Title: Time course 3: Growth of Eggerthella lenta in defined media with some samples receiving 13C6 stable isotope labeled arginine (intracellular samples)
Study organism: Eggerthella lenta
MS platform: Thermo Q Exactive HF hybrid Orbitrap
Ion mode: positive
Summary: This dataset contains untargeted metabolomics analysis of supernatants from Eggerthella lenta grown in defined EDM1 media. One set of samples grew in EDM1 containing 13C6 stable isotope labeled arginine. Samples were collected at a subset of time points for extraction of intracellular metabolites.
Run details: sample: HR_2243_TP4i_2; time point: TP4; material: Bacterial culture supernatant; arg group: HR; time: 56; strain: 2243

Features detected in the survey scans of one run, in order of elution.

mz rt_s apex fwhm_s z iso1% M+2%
335.9314 162 8.6e4 4 - - -
294.9052 162 7.2e4 4 - - -
199.9963 162 6.2e4 5 - - -
146.0966 162 4.8e4 16 - - -
206.0668 162 4.4e4 21 - - -
200.2374 162 5.1e5 7 1 17 -
198.1770 162 3.1e5 11 - - -
214.0297 162 2.3e5 7 - - -
438.8349 162 2.0e5 6 1 14 25
274.2743 162 1.7e5 5 - - -
213.2127 162 1.5e5 5 - - -
214.0636 162 1.4e5 3 - - -
178.9750 162 1.2e5 5 - - -
116.1435 162 1.1e5 23 - - -
333.9310 162 1.0e5 5 - - -
195.1232 162 9.7e4 75 - - -
198.1744 162 9.1e4 3 - - -
292.9044 162 9.0e4 6 - - -
318.2641 162 6.7e4 10 - - -
214.0428 162 5.9e4 4 - - -
110.5219 162 5.9e4 26 - - -
196.1175 162 5.7e4 3 - - -
72.9372 163 6.3e5 7 - - -
182.1906 163 4.7e5 7 - - -
214.9723 163 1.6e5 4 - - -
172.1336 163 1.5e5 25 - - -
183.9852 163 1.3e5 4 - - -
217.0980 163 7.2e4 38 - - -
74.0941 163 6.9e4 5 - - -
74.0998 163 5.7e4 7 - - -
233.1220 163 5.0e4 11 - - -
195.4005 163 4.6e4 3 - - -
357.3479 164 3.3e5 5 1 20 -
99.0138 164 6.7e4 8 - - -
141.9899 164 6.3e4 17 - - -
158.0241 164 1.2e5 3 - - -
272.1858 164 9.1e4 9 - - -
157.1702 164 6.2e4 18 - - -
214.0557 165 7.4e4 6 - - -
183.1937 165 5.7e4 7 - - -
